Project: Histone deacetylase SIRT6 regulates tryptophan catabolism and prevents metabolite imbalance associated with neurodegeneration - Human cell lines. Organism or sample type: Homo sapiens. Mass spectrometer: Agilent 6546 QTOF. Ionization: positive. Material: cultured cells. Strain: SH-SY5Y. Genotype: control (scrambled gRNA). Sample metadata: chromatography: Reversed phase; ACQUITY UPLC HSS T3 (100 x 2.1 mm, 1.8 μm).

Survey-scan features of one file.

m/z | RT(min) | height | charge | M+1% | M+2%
206.055 | 3.27 | 1.1e5 | 1 | 7 | -
122.081 | 3.29 | 2.4e5 | 1 | 6 | -
99.044 | 3.33 | 1.5e5 | 1 | 5 | -
139.036 | 3.33 | 1.2e5 | - | - | -
64.015 | 3.36 | 3.8e6 | 1 | 3 | -
217.104 | 3.42 | 2.4e5 | 1 | 10 | -
267.108 | 3.42 | 2.0e5 | 1 | 15 | -
210.050 | 3.44 | 8.8e5 | 1 | 10 | 1
562.189 | 3.44 | 2.7e5 | 1 | 30 | 6
397.110 | 3.44 | 2.5e5 | 1 | 23 | 4
360.201 | 3.44 | 2.1e5 | 1 | 23 | -
260.160 | 3.44 | 2.1e5 | 1 | 14 | -
642.129 | 3.44 | 1.4e5 | 1 | 39 | 36
166.089 | 3.46 | 3.9e7 | - | - | -
167.090 | 3.46 | 2.0e7 | 1 | 8 | 1
120.081 | 3.46 | 1.1e7 | 1 | 9 | -
188.068 | 3.46 | 4.5e6 | 1 | 11 | 1
331.165 | 3.46 | 3.6e6 | 1 | 23 | 3
353.146 | 3.46 | 6.2e5 | 1 | 20 | 3
204.042 | 3.46 | 5.9e5 | 1 | 11 | 8
149.059 | 3.46 | 5.5e5 | 1 | 11 | -
131.049 | 3.46 | 5.2e5 | 1 | 11 | -
103.054 | 3.46 | 3.6e5 | 1 | 9 | -
584.171 | 3.46 | 3.2e5 | 1 | 31 | 6
107.049 | 3.46 | 2.6e5 | 1 | 8 | -
265.154 | 3.54 | 2.6e6 | 1 | 18 | 2
122.058 | 3.56 | 9.4e6 | 1 | 6 | -
100.076 | 3.56 | 7.8e6 | 1 | 5 | -
221.126 | 3.56 | 8.6e5 | 1 | 11 | -
199.144 | 3.56 | 5.4e5 | 1 | 11 | -
237.087 | 3.58 | 1.1e6 | 1 | 12 | 2
259.068 | 3.58 | 1.6e5 | 1 | 17 | -
209.092 | 3.63 | 5.9e5 | 1 | 12 | 1
80.948 | 3.71 | 1.7e5 | - | - | -
233.149 | 3.71 | 1.3e5 | 1 | 12 | -
311.123 | 3.73 | 1.9e5 | 1 | 22 | -
157.083 | 3.77 | 6.3e5 | 1 | 7 | -
376.193 | 3.77 | 1.5e5 | 1 | 18 | -
220.119 | 3.79 | 2.2e7 | 1 | 11 | 2
461.212 | 3.79 | 1.7e7 | 1 | 21 | 4
242.101 | 3.79 | 1.7e7 | 1 | 10 | 1
483.192 | 3.79 | 1.3e6 | 1 | 21 | 5
258.073 | 3.79 | 8.3e5 | 1 | 10 | 7
505.173 | 3.79 | 2.6e5 | 1 | 22 | 5
724.283 | 3.79 | 2.3e5 | 1 | 33 | 8
359.178 | 3.79 | 1.7e5 | 1 | 19 | 3
702.301 | 3.79 | 1.4e5 | 1 | 34 | 8
746.265 | 3.79 | 1.3e5 | 1 | 31 | -
264.081 | 3.81 | 4.4e5 | 1 | 12 | 2
300.058 | 3.81 | 1.2e5 | 1 | 12 | 34
80.948 | 3.94 | 1.6e5 | - | - | -
483.120 | 3.96 | 1.5e5 | 1 | 21 | 11
261.144 | 4.00 | 2.3e5 | 1 | 15 | 2
247.128 | 4.04 | 1.4e5 | 1 | 10 | -
260.160 | 4.09 | 2.0e5 | 1 | 15 | 3
527.219 | 4.23 | 3.7e5 | 2 | 49 | -
516.228 | 4.23 | 3.5e5 | 2 | 48 | -
292.102 | 4.23 | 1.4e5 | 1 | 14 | -
233.149 | 4.29 | 1.3e5 | 1 | 12 | -
157.083 | 4.34 | 1.6e6 | 1 | 7 | 1
59.049 | 4.34 | 1.1e5 | - | - | -
146.117 | 4.40 | 6.9e5 | 1 | 9 | -
189.123 | 4.42 | 4.0e5 | 1 | 10 | 1
234.079 | 4.44 | 1.2e5 | 1 | 15 | 5
232.154 | 4.52 | 2.8e6 | 1 | 14 | 2
247.128 | 4.67 | 4.3e5 | 1 | 12 | 2
261.144 | 4.73 | 4.1e5 | 1 | 14 | 2
232.155 | 4.94 | 1.1e7 | 1 | 12 | 1
261.130 | 5.26 | 1.1e6 | 1 | 12 | 2
239.148 | 5.26 | 1.2e5 | 1 | 13 | -
249.157 | 5.32 | 2.9e6 | 1 | 15 | 1
227.175 | 5.32 | 2.2e6 | 1 | 14 | 1
475.325 | 5.32 | 1.2e6 | 1 | 28 | 5
265.131 | 5.32 | 1.6e5 | 1 | 15 | 9
606.918 | 5.32 | 1.2e5 | - | - | -
157.083 | 5.36 | 4.5e5 | 1 | 7 | -
229.154 | 5.44 | 1.6e5 | 1 | 16 | -
122.081 | 5.55 | 2.6e5 | - | - | -
309.663 | 5.82 | 1.5e5 | 2 | 38 | -
298.096 | 5.88 | 2.5e6 | 1 | 15 | 5
229.154 | 6.01 | 1.5e5 | 1 | 13 | -
261.144 | 6.05 | 1.1e6 | 1 | 13 | 2
294.144 | 6.20 | 2.2e5 | 1 | 19 | -
335.105 | 6.22 | 6.2e5 | 1 | 20 | 5
223.107 | 6.30 | 2.2e5 | 1 | 12 | -
199.057 | 6.34 | 1.2e5 | 1 | 10 | -
81.520 | 6.36 | 1.5e5 | - | - | -
178.133 | 6.38 | 1.5e5 | 1 | 12 | -
205.099 | 6.47 | 3.7e7 | - | - | -
206.101 | 6.47 | 1.3e7 | 1 | 8 | 1
409.188 | 6.47 | 1.1e7 | 1 | 23 | 4
188.071 | 6.47 | 9.9e6 | 1 | 12 | 1
159.091 | 6.47 | 2.7e5 | 1 | 18 | -
132.080 | 6.47 | 1.4e5 | 1 | 9 | -
431.168 | 6.49 | 2.9e5 | 1 | 28 | 5
231.170 | 6.49 | 1.9e5 | 1 | 14 | -
227.079 | 6.51 | 9.2e5 | 1 | 13 | 1
243.052 | 6.51 | 1.8e5 | - | - | -
318.181 | 6.53 | 2.5e6 | 1 | 23 | 3
261.144 | 6.53 | 1.4e6 | 1 | 12 | 2
197.128 | 6.53 | 1.8e5 | 1 | 14 | -
114.093 | 6.55 | 3.8e7 | 1 | 14 | 1
227.176 | 6.55 | 2.3e7 | 1 | 17 | 1
136.074 | 6.55 | 2.0e7 | 1 | 7 | -
249.157 | 6.55 | 5.2e6 | 1 | 14 | 1
152.047 | 6.55 | 2.7e5 | 1 | 7 | 8
177.099 | 6.55 | 1.7e5 | 1 | 10 | -
283.126 | 6.55 | 1.2e5 | 1 | 14 | -
194.031 | 6.57 | 2.3e5 | 1 | 7 | 33
204.060 | 6.57 | 1.7e5 | 1 | 10 | -
80.948 | 6.57 | 1.4e5 | - | - | -
90.976 | 6.57 | 1.3e5 | - | - | -
102.091 | 6.59 | 1.2e5 | - | - | -
281.113 | 6.61 | 1.4e5 | 1 | 15 | -
305.156 | 6.68 | 1.1e6 | 1 | 14 | 3
300.201 | 6.68 | 1.8e5 | - | - | -
295.128 | 6.68 | 1.3e5 | 1 | 16 | -
283.175 | 6.68 | 1.3e5 | - | - | -
214.050 | 6.72 | 1.8e6 | 1 | 8 | 5
192.069 | 6.72 | 1.8e6 | 1 | 9 | 5
405.112 | 6.72 | 2.7e5 | - | - | -
174.058 | 6.72 | 1.8e5 | 1 | 9 | -
786.163 | 6.74 | 5.6e5 | 1 | 34 | 9
348.070 | 6.74 | 3.8e5 | 1 | 14 | 2
439.100 | 6.74 | 3.6e5 | 1 | 21 | 4
808.144 | 6.74 | 2.1e5 | 1 | 34 | -
381.527 | 6.74 | 1.7e5 | 3 | 60 | -
413.140 | 6.74 | 1.4e5 | 1 | 21 | -
789.145 | 6.78 | 1.9e5 | - | - | -
788.945 | 6.78 | 1.7e5 | 1 | 18 | -
789.346 | 6.78 | 1.6e5 | 1 | 9 | -
710.078 | 6.82 | 2.5e6 | 1 | 1 | -
828.089 | 6.82 | 2.5e6 | 1 | 6 | -
709.935 | 6.82 | 2.5e6 | 1 | 3 | -
710.221 | 6.82 | 1.9e6 | - | - | -
828.423 | 6.82 | 1.9e6 | 1 | 1 | -
709.791 | 6.82 | 1.9e6 | 1 | 9 | -
827.922 | 6.82 | 1.8e6 | 3 | 138 | -
168.174 | 6.82 | 1.6e6 | 1 | 13 | -
710.364 | 6.82 | 1.2e6 | - | - | -
442.146 | 6.82 | 9.6e5 | 1 | 22 | 4
221.577 | 6.82 | 9.5e5 | 2 | 22 | -
827.754 | 6.82 | 7.4e5 | 1 | 84 | -
993.505 | 6.82 | 7.4e5 | 1 | 15 | -
709.647 | 6.82 | 7.0e5 | 1 | 48 | -
993.705 | 6.82 | 6.9e5 | 1 | 6 | -
621.318 | 6.82 | 6.2e5 | - | - | -
621.444 | 6.82 | 6.0e5 | - | - | -
710.507 | 6.82 | 6.0e5 | - | - | -
993.304 | 6.82 | 5.6e5 | 1 | 39 | -
993.905 | 6.82 | 5.4e5 | - | - | -
621.193 | 6.82 | 4.7e5 | 2 | 66 | -
244.154 | 6.82 | 4.7e5 | 1 | 15 | -
621.569 | 6.82 | 4.6e5 | - | - | -
994.105 | 6.82 | 3.7e5 | - | - | -
993.103 | 6.82 | 2.4e5 | - | - | -
295.093 | 6.82 | 2.2e5 | 1 | 19 | -
621.067 | 6.82 | 1.9e5 | 1 | 21 | -
130.050 | 6.82 | 1.8e5 | - | - | -
621.819 | 6.82 | 1.7e5 | - | - | -
464.128 | 6.82 | 1.4e5 | 1 | 22 | -
148.060 | 6.82 | 1.4e5 | - | - | -
901.611 | 6.82 | 1.3e5 | 3 | 84 | -
997.900 | 6.82 | 1.1e5 | 1 | 14 | -
998.100 | 6.82 | 1.1e5 | - | - | -
223.141 | 6.86 | 1.6e5 | - | - | -
201.159 | 6.86 | 1.3e5 | - | - | -
706.225 | 6.93 | 1.2e6 | - | - | -
706.082 | 6.93 | 1.2e6 | 1 | 3 | -
823.595 | 6.93 | 1.1e6 | 1 | 6 | -
705.939 | 6.93 | 7.7e5 | 1 | 9 | -
823.428 | 6.93 | 7.5e5 | 3 | 141 | -
706.369 | 6.93 | 7.4e5 | - | - | -
823.929 | 6.93 | 7.0e5 | - | - | -
706.511 | 6.93 | 5.4e5 | - | - | -
988.111 | 6.93 | 3.7e5 | 1 | 12 | -
617.948 | 6.93 | 3.7e5 | - | - | -
618.073 | 6.93 | 3.5e5 | - | - | -
988.312 | 6.93 | 3.5e5 | 1 | 6 | -
705.795 | 6.93 | 3.4e5 | 1 | 44 | -
823.260 | 6.93 | 3.2e5 | - | - | -
706.654 | 6.93 | 3.1e5 | - | - | -
617.822 | 6.93 | 2.9e5 | 2 | 62 | -
824.262 | 6.93 | 2.9e5 | - | - | -
618.198 | 6.93 | 2.8e5 | - | - | -
987.910 | 6.93 | 2.5e5 | 1 | 35 | -
988.512 | 6.93 | 2.5e5 | - | - | -
988.713 | 6.93 | 1.7e5 | - | - | -
987.710 | 6.93 | 1.1e5 | - | - | -
263.139 | 6.93 | 1.1e5 | 1 | 19 | -
863.891 | 6.95 | 1.4e5 | 1 | 20 | 59
863.748 | 6.95 | 1.1e5 | 1 | 41 | 60
160.042 | 6.97 | 2.9e5 | 1 | 8 | -
178.053 | 6.97 | 1.8e5 | 1 | 9 | -
864.177 | 6.97 | 1.5e5 | 1 | 12 | 52
864.034 | 6.97 | 1.4e5 | 1 | 15 | 57
864.320 | 6.97 | 1.2e5 | 1 | 15 | 59
180.102 | 6.99 | 2.0e5 | - | - | -
140.068 | 6.99 | 1.9e5 | 1 | 7 | -
245.185 | 7.01 | 1.9e5 | 1 | 16 | -
130.159 | 7.03 | 4.5e6 | 1 | 9 | -
349.183 | 7.05 | 6.4e5 | 1 | 17 | 3
344.227 | 7.05 | 1.6e5 | 1 | 19 | -
295.128 | 7.07 | 8.2e5 | 1 | 16 | 3
175.034 | 7.07 | 1.7e5 | 1 | 8 | -
869.462 | 7.07 | 1.3e5 | - | - | -
870.036 | 7.09 | 4.4e5 | 1 | 11 | -
869.893 | 7.09 | 4.1e5 | 1 | 19 | -
870.179 | 7.09 | 4.0e5 | 1 | 7 | -
457.111 | 7.09 | 3.6e5 | 1 | 21 | 4
869.750 | 7.09 | 3.4e5 | 1 | 38 | -
870.322 | 7.09 | 3.3e5 | 1 | 4 | -
870.465 | 7.09 | 2.6e5 | 1 | 4 | -
869.606 | 7.09 | 2.1e5 | 1 | 85 | 3
247.143 | 7.11 | 1.3e5 | - | - | -
153.138 | 7.14 | 3.4e5 | 1 | 10 | -
472.276 | 7.14 | 2.3e5 | 1 | 27 | 5
246.171 | 7.16 | 2.5e7 | 1 | 18 | 2
268.151 | 7.16 | 2.7e5 | 1 | 15 | -
491.331 | 7.16 | 1.1e5 | - | - | -
190.107 | 7.20 | 1.6e5 | 1 | 11 | -
273.168 | 7.22 | 1.3e5 | 2 | 28 | -
181.066 | 7.24 | 2.5e5 | 2 | 24 | -
220.117 | 7.24 | 2.0e5 | - | - | -
242.099 | 7.24 | 1.4e5 | - | - | -
262.118 | 7.24 | 1.3e5 | 1 | 19 | -
171.099 | 7.26 | 1.5e6 | 1 | 8 | 1
149.117 | 7.26 | 2.7e5 | 1 | 8 | -
393.209 | 7.28 | 4.7e5 | 1 | 18 | 3
388.253 | 7.28 | 1.5e5 | 1 | 20 | -
200.091 | 7.30 | 1.4e5 | - | - | -
245.185 | 7.32 | 3.0e5 | - | - | -
220.117 | 7.36 | 2.6e5 | 1 | 11 | -
242.099 | 7.36 | 1.8e5 | 1 | 11 | -
346.196 | 7.36 | 1.5e5 | 1 | 16 | -
362.241 | 7.43 | 1.9e6 | 1 | 21 | 3
340.259 | 7.43 | 6.5e5 | 1 | 21 | 3
266.138 | 7.45 | 1.5e5 | 1 | 18 | -
215.125 | 7.45 | 1.3e5 | 1 | 13 | -
437.235 | 7.47 | 3.1e5 | 1 | 22 | 4
377.145 | 7.47 | 3.1e5 | 1 | 21 | 5
245.185 | 7.51 | 3.4e5 | 1 | 15 | -
243.133 | 7.51 | 1.9e5 | 1 | 16 | -
81.520 | 7.51 | 1.6e5 | - | - | -
209.128 | 7.53 | 1.9e5 | 1 | 12 | -
89.506 | 7.53 | 1.6e5 | - | - | -
461.253 | 7.57 | 2.9e5 | 1 | 26 | 7
160.133 | 7.57 | 2.0e5 | - | - | -
167.033 | 7.57 | 1.2e5 | - | - | -
180.065 | 7.62 | 6.2e5 | 1 | 11 | -
481.261 | 7.62 | 2.1e5 | 1 | 25 | -
202.047 | 7.62 | 1.8e5 | 1 | 15 | -
357.087 | 7.66 | 4.9e5 | 1 | 19 | 6
175.034 | 7.66 | 2.9e5 | 1 | 7 | -
335.107 | 7.68 | 1.4e7 | 1 | 16 | 4
203.139 | 7.72 | 1.7e5 | 1 | 11 | -
243.133 | 7.74 | 2.9e5 | 1 | 15 | -
525.287 | 7.74 | 1.6e5 | 1 | 27 | -
265.115 | 7.74 | 1.1e5 | 1 | 12 | -
241.109 | 7.78 | 4.2e5 | 2 | 28 | -
150.127 | 7.78 | 1.3e5 | 1 | 12 | -
219.112 | 7.80 | 2.0e5 | 1 | 17 | -
258.115 | 7.85 | 1.5e5 | 1 | 15 | 7
254.102 | 7.85 | 1.5e5 | - | - | -
120.055 | 7.91 | 4.2e5 | 1 | 7 | -
199.094 | 7.93 | 1.6e5 | 1 | 9 | -
279.170 | 7.95 | 1.6e5 | 1 | 18 | -
868.366 | 7.95 | 1.3e5 | 2 | 84 | -
288.068 | 7.97 | 1.9e5 | 2 | 32 | -
210.110 | 7.97 | 1.1e5 | - | - | -
276.126 | 7.99 | 2.3e5 | 1 | 14 | -
381.101 | 8.01 | 7.1e6 | 2 | 34 | -
761.193 | 8.01 | 1.5e6 | 1 | 38 | 20
783.174 | 8.01 | 3.5e5 | 1 | 36 | 19
160.042 | 8.01 | 2.4e5 | - | - | -
602.157 | 8.01 | 1.4e5 | 1 | 30 | -
194.081 | 8.07 | 2.0e6 | 1 | 12 | -
216.063 | 8.07 | 7.6e5 | 1 | 12 | -
232.036 | 8.07 | 1.1e5 | - | - | -
991.187 | 8.10 | 2.8e5 | 1 | 4 | 3
991.313 | 8.10 | 2.6e5 | 1 | 7 | -
991.125 | 8.10 | 2.5e5 | - | - | -
991.375 | 8.10 | 2.4e5 | 1 | 9 | -
991.438 | 8.10 | 2.0e5 | 1 | 20 | -
991.062 | 8.10 | 1.9e5 | 2 | 65 | -
932.942 | 8.10 | 1.6e5 | - | - | -
933.001 | 8.10 | 1.6e5 | 1 | 6 | -
932.883 | 8.10 | 1.4e5 | - | - | -
991.250 | 8.12 | 2.7e5 | 1 | 4 | 4
277.118 | 8.12 | 1.9e5 | 1 | 18 | -
933.060 | 8.12 | 1.7e5 | - | - | -
933.119 | 8.12 | 1.4e5 | 1 | 15 | -
990.999 | 8.12 | 1.3e5 | 2 | 116 | -
933.178 | 8.12 | 1.1e5 | 1 | 22 | -
272.131 | 8.22 | 1.0e6 | 1 | 14 | 5
140.068 | 8.22 | 1.5e5 | - | - | -
204.123 | 8.26 | 2.7e5 | 1 | 10 | -
226.104 | 8.26 | 1.4e5 | 1 | 11 | -
260.185 | 8.28 | 3.1e5 | 1 | 16 | -
321.598 | 8.35 | 8.7e5 | 2 | 30 | -
642.188 | 8.35 | 1.9e5 | 1 | 32 | 15
198.127 | 8.37 | 2.4e6 | 1 | 17 | -
291.116 | 8.41 | 2.7e5 | 1 | 22 | -
130.159 | 8.47 | 4.9e5 | 1 | 8 | -
515.168 | 8.51 | 6.4e5 | 1 | 26 | 8
309.127 | 8.62 | 4.9e6 | 1 | 19 | 5
331.108 | 8.62 | 4.9e5 | 1 | 18 | 5
377.045 | 8.62 | 3.6e5 | 1 | 25 | 6
238.107 | 8.62 | 1.9e5 | 1 | 14 | -
399.026 | 8.62 | 1.3e5 | 1 | 23 | 6
355.063 | 8.64 | 3.2e6 | 1 | 24 | 5
352.132 | 8.64 | 2.4e5 | - | - | -
353.117 | 8.68 | 2.0e7 | 1 | 20 | -
375.098 | 8.68 | 1.7e6 | 1 | 20 | 5
727.206 | 8.68 | 6.1e5 | 1 | 39 | 16
705.224 | 8.68 | 5.6e5 | 1 | 38 | -
356.116 | 8.68 | 1.9e5 | 1 | 16 | -
391.072 | 8.68 | 1.9e5 | 1 | 19 | 13
683.216 | 8.68 | 1.6e5 | 1 | 38 | -
335.105 | 8.70 | 7.5e5 | 1 | 19 | 5
218.211 | 8.85 | 2.3e5 | - | - | -
287.232 | 8.89 | 6.9e5 | 1 | 18 | -
486.135 | 8.89 | 1.8e5 | 1 | 28 | -
309.214 | 8.89 | 1.5e5 | - | - | -
185.115 | 9.01 | 9.4e6 | 1 | 9 | 1
163.133 | 9.01 | 2.5e6 | 1 | 10 | -
160.042 | 9.01 | 4.6e5 | - | - | -
357.087 | 9.01 | 4.5e5 | 1 | 19 | -
180.159 | 9.01 | 4.4e5 | 1 | 10 | -
335.105 | 9.01 | 3.3e5 | 1 | 22 | -
107.070 | 9.01 | 2.8e5 | - | - | -
201.088 | 9.01 | 1.5e5 | - | - | -
197.114 | 9.18 | 2.0e5 | 1 | 11 | -
229.141 | 9.24 | 3.7e5 | 1 | 11 | -
186.221 | 9.29 | 1.1e5 | - | - | -
241.068 | 9.35 | 3.7e6 | 1 | 11 | 2
236.112 | 9.35 | 8.6e5 | 1 | 11 | -
159.065 | 9.35 | 8.4e5 | 1 | 9 | -
257.042 | 9.35 | 2.7e5 | 1 | 12 | -
309.055 | 9.35 | 1.2e5 | - | - | -
299.026 | 9.35 | 1.2e5 | - | - | -
456.126 | 9.37 | 1.5e7 | 1 | 22 | 8
478.107 | 9.37 | 1.2e6 | 1 | 24 | 11
933.224 | 9.37 | 6.1e5 | 1 | 46 | -
297.090 | 9.37 | 1.4e5 | - | - | -
500.088 | 9.39 | 1.1e5 | 1 | 26 | -
273.167 | 9.41 | 2.1e5 | - | - | -
205.060 | 9.41 | 1.7e5 | - | - | -
207.099 | 9.50 | 2.1e5 | 1 | 11 | -
317.193 | 9.54 | 1.2e5 | - | - | -
130.122 | 9.54 | 1.2e5 | - | - | -
161.096 | 9.64 | 6.8e5 | 1 | 13 | -
179.106 | 9.64 | 1.8e5 | - | - | -
425.136 | 9.85 | 1.5e5 | - | - | -
144.138 | 9.89 | 1.4e5 | - | - | -
315.263 | 9.95 | 3.1e5 | 1 | 23 | -
353.116 | 9.95 | 1.3e5 | - | - | -
528.179 | 9.98 | 4.5e5 | 1 | 30 | 8
550.161 | 9.98 | 3.1e5 | 1 | 29 | -
367.131 | 10.08 | 3.8e5 | 1 | 20 | -
357.088 | 10.21 | 1.3e7 | 1 | 16 | 4
335.106 | 10.21 | 1.2e7 | 1 | 17 | 4
691.187 | 10.21 | 1.0e7 | 1 | 37 | 13
160.043 | 10.21 | 3.7e6 | 1 | 7 | 4
176.070 | 10.21 | 9.5e5 | 1 | 12 | -
373.061 | 10.21 | 9.1e5 | 1 | 18 | 13
352.132 | 10.21 | 8.2e5 | 1 | 19 | 5
494.140 | 10.21 | 7.2e5 | 1 | 27 | -
713.167 | 10.21 | 4.0e5 | 1 | 38 | 16
510.168 | 10.21 | 3.4e5 | - | - | -
669.203 | 10.21 | 2.5e5 | - | - | -
380.163 | 10.23 | 5.9e5 | 1 | 22 | 5
707.159 | 10.23 | 1.1e5 | - | - | -
379.069 | 10.25 | 1.4e5 | 1 | 21 | -
528.178 | 10.33 | 1.6e5 | 1 | 33 | -
266.172 | 10.37 | 3.2e5 | 1 | 17 | -
244.190 | 10.37 | 3.0e5 | 1 | 16 | -
144.138 | 10.46 | 2.5e5 | - | - | -
200.164 | 10.62 | 1.4e5 | - | - | -
279.039 | 10.73 | 1.1e5 | - | - | -
299.109 | 10.75 | 1.5e5 | - | - | -
213.146 | 10.81 | 5.6e5 | 1 | 11 | -
191.164 | 10.81 | 1.3e5 | - | - | -
343.295 | 11.00 | 7.6e5 | 1 | 20 | 3
365.276 | 11.00 | 2.2e5 | 1 | 23 | -
258.278 | 11.10 | 1.4e5 | 1 | 21 | -
207.135 | 11.17 | 6.3e5 | 1 | 14 | -
185.153 | 11.17 | 2.0e5 | 1 | 12 | -
345.086 | 11.17 | 1.4e5 | 1 | 27 | -
227.125 | 11.23 | 4.1e5 | 1 | 12 | -
158.154 | 11.27 | 1.3e5 | - | - | -
230.247 | 11.33 | 1.8e5 | 1 | 17 | -
224.146 | 11.40 | 1.2e5 | 1 | 19 | -
158.154 | 11.48 | 8.2e5 | 1 | 11 | -
172.169 | 11.50 | 1.5e6 | 1 | 11 | -
272.258 | 11.50 | 1.5e5 | 1 | 19 | -
158.154 | 11.65 | 7.8e5 | 1 | 10 | -
64.034 | 11.71 | 2.1e5 | - | - | -
271.187 | 11.73 | 1.7e5 | - | - | -
255.158 | 11.73 | 1.1e5 | - | - | -
